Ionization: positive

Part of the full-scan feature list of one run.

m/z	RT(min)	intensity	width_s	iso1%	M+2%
191.154	5.90	3.2e1	8	-	-
186.974	5.92	5.0e1	6	-	-
154.975	5.92	3.4e1	75	-	-
141.000	5.95	4.9e1	39	-	-
158.970	5.99	1.1e2	247	-	-
139.996	5.99	3.7e1	36	-	-
130.975	6.04	2.8e1	33	-	-
355.134	6.05	1.0e2	4	-	-
236.124	6.07	2.2e2	4	-	-
536.064	6.07	2.0e2	3	-	-
218.116	6.07	9.5e1	3	13	-
451.097	6.07	8.7e1	4	-	-
535.071	6.07	7.2e1	4	-	-
234.109	6.07	4.2e1	7	-	-
112.961	6.07	2.4e1	23	-	-
550.064	6.09	4.9e1	5	-	-
145.960	6.14	5.8e1	11	8	-
141.966	6.17	5.7e1	112	-	-
186.968	6.19	5.7e1	12	-	-
111.024	6.19	5.2e1	4	-	-
101.972	6.21	4.4e1	9	-	-
145.963	6.22	6.4e1	13	-	-
184.993	6.24	5.3e1	10	-	-
207.076	6.27	3.7e1	11	-	-
112.964	6.34	2.5e1	35	-	-
187.932	6.34	2.5e1	12	-	-
397.061	6.41	8.9e1	5	-	-
399.057	6.41	5.5e1	3	-	-
128.960	6.41	2.5e1	39	-	-
231.984	6.41	2.4e1	5	-	-
543.228	6.43	9.5e1	7	35	-
191.152	6.43	4.0e1	5	-	-
179.115	6.43	3.0e1	6	-	-
125.972	6.48	3.2e1	76	-	-
111.024	6.58	5.7e1	11	-	-
185.934	6.60	2.6e1	20	-	-
101.971	6.61	4.7e1	231	-	-
187.934	6.61	2.7e1	18	-	-
133.981	6.65	4.4e1	10	-	-
114.973	6.65	3.1e1	28	-	-
184.995	6.67	5.9e1	69	-	-
115.970	6.68	1.9e2	318	-	-
113.970	6.68	5.7e1	119	-	-
154.976	6.78	3.0e1	32	-	-
187.939	6.80	3.0e1	10	-	-
130.971	6.84	2.7e1	15	-	-
184.937	6.85	2.8e1	15	-	-
108.968	6.87	2.6e1	49	-	-
141.966	6.94	5.2e1	58	-	-
140.959	6.99	5.5e1	76	-	-
128.958	6.99	2.6e1	24	-	-
186.967	7.07	3.7e1	9	-	-
154.974	7.07	3.2e1	15	-	-
187.934	7.07	3.1e1	37	-	-
112.022	7.12	3.9e1	6	-	-
111.024	7.14	1.2e2	5	-	-
101.015	7.14	4.7e1	45	-	-
139.993	7.23	3.6e1	24	-	-
125.972	7.23	3.0e1	24	-	-
114.970	7.26	2.5e1	15	-	-
125.969	7.36	2.7e1	7	-	-
113.969	7.40	5.2e1	22	-	-
186.976	7.43	6.2e1	6	-	-
226.194	7.46	7.7e1	5	-	-
114.971	7.52	2.5e1	12	-	-
140.997	7.55	6.0e1	6	-	-
186.969	7.55	4.9e1	6	-	-
142.987	7.63	2.7e1	6	-	-
186.973	7.67	5.7e1	12	-	-
140.959	7.74	5.0e1	30	-	-
154.975	7.74	3.2e1	82	-	-
187.932	7.74	2.9e1	53	-	-
130.974	7.74	2.6e1	47	-	-
142.999	7.79	2.6e1	22	-	-
186.964	7.80	4.7e1	6	-	-
139.995	7.84	4.1e1	78	-	-
112.962	7.84	2.7e1	12	-	-
138.986	7.86	6.1e1	32	-	-
114.973	7.86	2.5e1	7	-	-
182.971	7.86	2.4e1	13	-	-
140.958	7.89	4.4e1	10	-	-
145.961	7.91	5.8e1	23	-	-
141.966	7.97	5.8e1	70	-	-
125.971	8.01	3.8e1	84	-	-
182.971	8.04	2.6e1	21	-	-
100.513	8.08	2.6e2	568	-	-
112.021	8.09	3.5e1	11	-	-
111.023	8.11	7.9e1	6	-	-
243.897	8.13	2.4e1	7	-	-
140.961	8.16	4.7e1	9	-	-
133.982	8.16	4.6e1	133	-	-
137.972	8.16	4.4e1	114	-	-
184.995	8.20	5.6e1	59	-	-
101.513	8.21	4.8e1	196	-	-
409.006	8.21	2.5e1	10	-	-
135.977	8.28	2.9e1	9	-	-
142.995	8.30	3.3e1	26	-	-
228.207	8.31	8.1e1	18	16	-
187.936	8.33	3.2e1	31	-	-
113.970	8.40	7.7e1	295	-	-
